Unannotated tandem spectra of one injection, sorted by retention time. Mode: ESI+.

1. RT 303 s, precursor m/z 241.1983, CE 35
large, 33-100%: [75.0260 93.0366 241.1988]
medium, 8-33%: [115.0573]
small, 0-8%: [116.0527 199.9971 213.1677]

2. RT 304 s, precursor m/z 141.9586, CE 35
large, 33-100%: [55.0178 56.9421 68.0493 72.9371 81.0697 96.0443 96.0807 97.0395 100.0395 100.0757 113.9634 114.0545 116.9660 118.9629 118.9673 124.0393 124.0584 124.0755]

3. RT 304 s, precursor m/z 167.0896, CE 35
large, 33-100%: [84.9596 121.0841]
medium, 8-33%: [56.9647 102.9702 104.0575]
small, 0-8%: [79.0541 125.9862]

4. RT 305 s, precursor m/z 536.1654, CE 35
large, 33-100%: [299.0620]
medium, 8-33%: [73.0466 149.0449 167.0553 281.0511 344.9763 359.0287 415.0370 503.1079]
small, 0-8%: [91.0572 221.0846 239.0954 283.0308 519.1398 536.1667]

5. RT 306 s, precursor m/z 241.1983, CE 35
large, 33-100%: [75.0260 93.0365 241.1986]
small, 0-8%: [59.0312 115.0574 199.9966 213.1670]

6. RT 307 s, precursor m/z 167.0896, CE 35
large, 33-100%: [84.9596 121.0841]
medium, 8-33%: [56.9647 102.9702 104.0575]

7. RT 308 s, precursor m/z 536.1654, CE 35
large, 33-100%: [281.0512 299.0621]
medium, 8-33%: [73.0466 149.0448 167.0553 283.0308 344.9767 359.0285 415.0367 503.1080 519.1393]
small, 0-8%: [91.0573 223.0640 239.0951 341.0180]

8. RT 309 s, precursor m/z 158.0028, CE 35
large, 33-100%: [97.0075 106.9919 125.0026]
medium, 8-33%: [78.9969]
small, 0-8%: [60.9864 112.0757 120.0236]

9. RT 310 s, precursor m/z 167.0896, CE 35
large, 33-100%: [84.9597 121.0842]
medium, 8-33%: [56.9647 102.9702 104.0576]
small, 0-8%: [79.0541 94.0731]

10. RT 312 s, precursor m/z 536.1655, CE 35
large, 33-100%: [281.0513 299.0621]
medium, 8-33%: [73.0467 149.0449 167.0553 283.0301 344.9768 359.0294 415.0372 503.1080]
small, 0-8%: [91.0573 221.0845 239.0952 519.1400 536.1660]

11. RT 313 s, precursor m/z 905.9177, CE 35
large, 33-100%: [905.9193]
medium, 8-33%: [178.2879 904.3754]
small, 0-8%: [178.2771 894.2712 894.3710 894.4589 899.3630 899.4587 900.6508 901.2870 902.0900 904.1054 904.2811]

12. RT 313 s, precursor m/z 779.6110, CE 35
large, 33-100%: [779.6127]
medium, 8-33%: [726.6212]
small, 0-8%: [260.1071 678.7202 682.6354 725.9312 726.4291 726.5096 726.7330 726.8441 726.9523 775.5213 777.7970 777.8884 778.0679]

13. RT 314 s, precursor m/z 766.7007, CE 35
large, 33-100%: [766.7027]
medium, 8-33%: [763.3181]
small, 0-8%: [756.6211 756.6988 756.7771 762.0829 763.2383 764.0870 765.1675]

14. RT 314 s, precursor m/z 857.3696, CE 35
large, 33-100%: [857.3741]
medium, 8-33%: [817.3223]
small, 0-8%: [178.2847 260.1068 725.9299 726.4313 789.9780 790.4800 817.1965 817.4470 817.5731 817.6985 853.0724 855.5714 855.6746 855.7738]

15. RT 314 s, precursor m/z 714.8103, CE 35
large, 33-100%: [714.8087]
medium, 8-33%: [654.0578 654.1584 713.2307]
small, 0-8%: [260.1066 653.9573 654.2592 709.8924 712.9767 713.0633 713.1470]

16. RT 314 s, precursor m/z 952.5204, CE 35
large, 33-100%: [952.5280]
small, 0-8%: [260.1071 725.9308 913.7040 933.6536 933.7977 933.9385 934.0848 934.2254 946.4103 947.6368 947.8582 950.3052 950.5248 950.6381 950.7482 950.8585 950.9719]

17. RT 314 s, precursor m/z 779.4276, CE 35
large, 33-100%: [779.4328]
medium, 8-33%: [726.5082 726.6199 726.7328 726.8436]
small, 0-8%: [260.1067 725.9308 726.9523 775.3375 777.7921 777.8849]

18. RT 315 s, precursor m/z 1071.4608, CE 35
large, 33-100%: [1071.4636]
small, 0-8%: [178.2840 260.1069 909.8448 910.1779 1064.3350 1064.5886 1065.7074 1065.8333 1065.9675 1066.0911 1066.2065 1069.2125 1069.3359 1069.4655 1069.5881 1069.7209 1069.8379]

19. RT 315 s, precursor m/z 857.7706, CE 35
large, 33-100%: [857.7719]
medium, 8-33%: [260.1068 817.1963 817.3220 817.4468 855.5718 855.8710]
small, 0-8%: [725.9313 726.4315 789.9778 817.5723 817.6988 831.1995 855.4698 855.6712 855.7724 855.9730 856.1701]

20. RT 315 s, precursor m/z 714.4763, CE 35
large, 33-100%: [714.4836]
medium, 8-33%: [260.1071 546.3101 653.9594 654.0593 654.1602 654.2608 682.6348]

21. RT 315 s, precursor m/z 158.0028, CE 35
large, 33-100%: [78.9969 97.0074 106.9918 125.0024]
medium, 8-33%: [60.9863 112.0755]
small, 0-8%: [70.0650]

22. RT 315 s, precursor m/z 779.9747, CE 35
large, 33-100%: [726.5089 726.8434 779.9749]
medium, 8-33%: [260.1069 678.7198 682.6347 725.9311 726.6209 726.7321 726.9526 775.7028 777.8010 778.0691 778.2502]

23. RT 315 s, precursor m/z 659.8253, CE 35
large, 33-100%: [654.0604 654.1614 658.2887 659.8278]
medium, 8-33%: [602.3491 602.6835 635.3737 653.8594 653.9606 654.2590 654.3613 654.4617 655.4387 656.9816 657.1317 658.0564 658.1334 658.2119]

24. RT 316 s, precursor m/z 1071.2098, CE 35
large, 33-100%: [1071.2126]
small, 0-8%: [178.2873 260.1068 909.5107 909.8417 1017.5756 1062.5919 1064.3394 1064.5931 1066.0922 1067.8375 1068.9592 1069.0865 1069.2123 1069.3368 1069.4583 1069.5944 1069.7062]

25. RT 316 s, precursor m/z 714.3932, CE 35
large, 33-100%: [260.1071 653.9601 654.0613 654.1602 654.2606 710.9780 714.3970]
medium, 8-33%: [653.8601 682.6347 682.8871 709.8113]

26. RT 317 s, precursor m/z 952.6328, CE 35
large, 33-100%: [952.6367]
small, 0-8%: [260.1073 725.9313 789.9790 913.5011 913.7050 933.6523 933.7951 934.0834 934.2261 946.0707 946.1852 948.9651 950.4155 950.5215 950.6346 950.7468 950.8616]

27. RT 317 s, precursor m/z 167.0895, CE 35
large, 33-100%: [84.9596 121.0842]
medium, 8-33%: [56.9647 102.9703 104.0576]

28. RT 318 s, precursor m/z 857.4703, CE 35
large, 33-100%: [857.4722]
medium, 8-33%: [178.2820]
small, 0-8%: [178.2922 260.1063 725.9286 789.9775 790.4805 817.0752 817.3229 817.4429 817.5726 817.6984 850.3723 853.3688 855.7744]

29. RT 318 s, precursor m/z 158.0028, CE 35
large, 33-100%: [78.9969 97.0074 106.9918 125.0025]
medium, 8-33%: [60.9863 112.0756]

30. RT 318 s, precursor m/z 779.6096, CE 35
large, 33-100%: [779.6123]
medium, 8-33%: [726.5082 726.6198 726.7322]
small, 0-8%: [260.1064 726.4020 726.8420 726.9464 761.4158 761.5886 772.8799 774.8841 775.4281 776.7917 777.9708]

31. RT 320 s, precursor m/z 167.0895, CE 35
large, 33-100%: [84.9596 121.0841]
medium, 8-33%: [56.9647 102.9702 104.0575]
small, 0-8%: [79.0541 125.9862]

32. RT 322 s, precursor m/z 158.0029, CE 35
large, 33-100%: [78.9970 97.0075 106.9919 125.0026]
medium, 8-33%: [60.9864]
small, 0-8%: [87.0440 112.0756]

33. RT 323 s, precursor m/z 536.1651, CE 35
large, 33-100%: [281.0512 299.0622]
medium, 8-33%: [73.0466 91.0573 149.0449 167.0552 283.0301 344.9769 359.0295 415.0374 503.1088]
small, 0-8%: [221.0846 225.0429 239.0950 519.1396 536.1663]

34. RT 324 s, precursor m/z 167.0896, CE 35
large, 33-100%: [84.9597 121.0842]
medium, 8-33%: [56.9647 102.9703 104.0576]
small, 0-8%: [125.9864]

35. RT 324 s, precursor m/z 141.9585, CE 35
large, 33-100%: [55.0542 56.0495 56.9423 58.0651 68.0494 70.0649 81.0698 86.0602 96.0443 96.0806 97.0396 98.0599 100.0393 113.9635 118.9627 118.9673 124.0394 124.0586]

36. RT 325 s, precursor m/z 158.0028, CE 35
large, 33-100%: [78.9969 97.0075 106.9918 125.0025]
small, 0-8%: [60.9864 112.0756]

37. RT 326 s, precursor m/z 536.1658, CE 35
large, 33-100%: [281.0513 299.0621]
medium, 8-33%: [73.0466 149.0449 167.0552 344.9769 359.0291 415.0377 503.1085 536.1665]
small, 0-8%: [91.0573 221.0847 225.0435 239.0950 283.0312 519.1400]

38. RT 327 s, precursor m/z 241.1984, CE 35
large, 33-100%: [75.0260 93.0365 241.1985]
medium, 8-33%: [115.0571 199.9964]
small, 0-8%: [61.9747 194.8888 201.1300 213.1672]

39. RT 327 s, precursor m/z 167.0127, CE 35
large, 33-100%: [84.9597 121.0842]
medium, 8-33%: [56.9647 102.9703 104.0576]

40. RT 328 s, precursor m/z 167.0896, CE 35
large, 33-100%: [84.9597 121.0842]
medium, 8-33%: [56.9647 102.9703 104.0575]
small, 0-8%: [120.9809]

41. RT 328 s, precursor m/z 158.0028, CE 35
large, 33-100%: [78.9970 97.0076 106.9919 125.0026]
medium, 8-33%: [60.9864]
small, 0-8%: [63.0020 87.0441 112.0756]

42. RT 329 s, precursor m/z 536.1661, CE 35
large, 33-100%: [281.0514 299.0622]
medium, 8-33%: [73.0466 149.0448 167.0554 344.9771 359.0290 415.0374 503.1088 519.1395]
small, 0-8%: [91.0573 221.0845 225.0433 239.0950 283.0304 341.0186 536.1670]

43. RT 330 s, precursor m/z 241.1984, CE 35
large, 33-100%: [75.0259 93.0365 241.1985]
small, 0-8%: [115.0572 136.1808 141.0734 199.9970 213.1666 229.9111 231.9050]

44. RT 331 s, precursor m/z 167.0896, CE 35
large, 33-100%: [84.9596 121.0841]
medium, 8-33%: [56.9647 102.9702 104.0576]

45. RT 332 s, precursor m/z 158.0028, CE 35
large, 33-100%: [78.9968 97.0074 106.9918 125.0024]
medium, 8-33%: [60.9863 112.0755]
small, 0-8%: [70.0650 158.0029]

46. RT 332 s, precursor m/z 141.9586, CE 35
large, 33-100%: [55.0178 55.0543 70.0651 72.9371 81.0699 86.0601 96.0446 96.0808 97.0395 100.0393 100.1119 113.9635 114.0549 114.0662 114.0912 118.9673 124.0392 124.0591]

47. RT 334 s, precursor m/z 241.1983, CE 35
large, 33-100%: [75.0259 93.0365 241.1984]
small, 0-8%: [81.0697 109.1008 115.0571 119.0520 199.9967 213.1663]

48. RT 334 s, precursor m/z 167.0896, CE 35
large, 33-100%: [84.9597 121.0842]
medium, 8-33%: [102.9703 104.0576]
small, 0-8%: [56.9648]

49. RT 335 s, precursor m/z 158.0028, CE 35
large, 33-100%: [97.0075 106.9919 125.0025]
medium, 8-33%: [78.9969]
small, 0-8%: [60.9864 112.0755 120.0236]

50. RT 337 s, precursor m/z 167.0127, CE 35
large, 33-100%: [84.9597 121.0842]
medium, 8-33%: [56.9647 102.9703 104.0576]
small, 0-8%: [79.0542]

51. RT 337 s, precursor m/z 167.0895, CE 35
large, 33-100%: [84.9595 121.0840]
medium, 8-33%: [56.9647 102.9701 104.0574]

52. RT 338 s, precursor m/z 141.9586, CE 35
large, 33-100%: [55.0541 56.9422 59.9302 68.0494 70.0651 71.0604 72.0445 76.0426 81.0700 82.0283 84.0445 96.0442 97.0397 98.0599 114.0549 118.9675 124.0392 124.0585]

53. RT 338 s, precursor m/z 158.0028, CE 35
large, 33-100%: [78.9969 97.0075 106.9919 125.0026]
medium, 8-33%: [60.9864]
small, 0-8%: [95.0855 112.0756 158.0029]

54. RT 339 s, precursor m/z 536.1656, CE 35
large, 33-100%: [281.0514 299.0621]
medium, 8-33%: [91.0572 149.0448 167.0553 221.0844 283.0310 344.9768 359.0285 415.0375 503.1084 519.1387]
small, 0-8%: [73.0466 223.0640 225.0435 239.0953 536.1639]

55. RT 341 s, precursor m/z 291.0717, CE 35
large, 33-100%: [291.0723]
small, 0-8%: [69.0835 85.1159 123.0665 134.9442 274.9579]

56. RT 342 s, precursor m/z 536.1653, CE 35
large, 33-100%: [281.0515 299.0621]
medium, 8-33%: [73.0467 149.0449 167.0554 344.9770 359.0288 415.0371 503.1087 519.1388]
small, 0-8%: [91.0571 221.0846 223.0643 225.0430 239.0955 283.0309 326.9664]

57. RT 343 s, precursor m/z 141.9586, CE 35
large, 33-100%: [55.0542 56.9422 59.9302 68.0494 70.0650 72.9372 79.0541 80.9976 81.0698 96.0444 96.0807 97.0646 98.0600 113.9637 118.9673 123.0556 124.0392 124.0589]

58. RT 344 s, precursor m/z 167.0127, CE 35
large, 33-100%: [84.9597 121.0842]
medium, 8-33%: [56.9647 102.9703 104.0576]

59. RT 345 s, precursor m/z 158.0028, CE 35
large, 33-100%: [78.9969 97.0075 106.9919 125.0025]
medium, 8-33%: [60.9863 112.0757]
small, 0-8%: [70.0651 95.0855 98.0602]

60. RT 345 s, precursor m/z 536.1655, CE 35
large, 33-100%: [281.0515 299.0621]
medium, 8-33%: [73.0467 149.0449 167.0553 239.0955 283.0310 344.9767 359.0287 415.0373 503.1083 519.1387]
small, 0-8%: [91.0573 221.0845]

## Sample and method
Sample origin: Homo sapiens
MS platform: Thermo Orbitrap Fusion Lumos Tribrid
This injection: material: pre-infusion CD19 CAR-T cells; clinical group: leukemia; method: reversed-phase positive mode; sample source: CAR-T cells; outcome: Short term responders
Title: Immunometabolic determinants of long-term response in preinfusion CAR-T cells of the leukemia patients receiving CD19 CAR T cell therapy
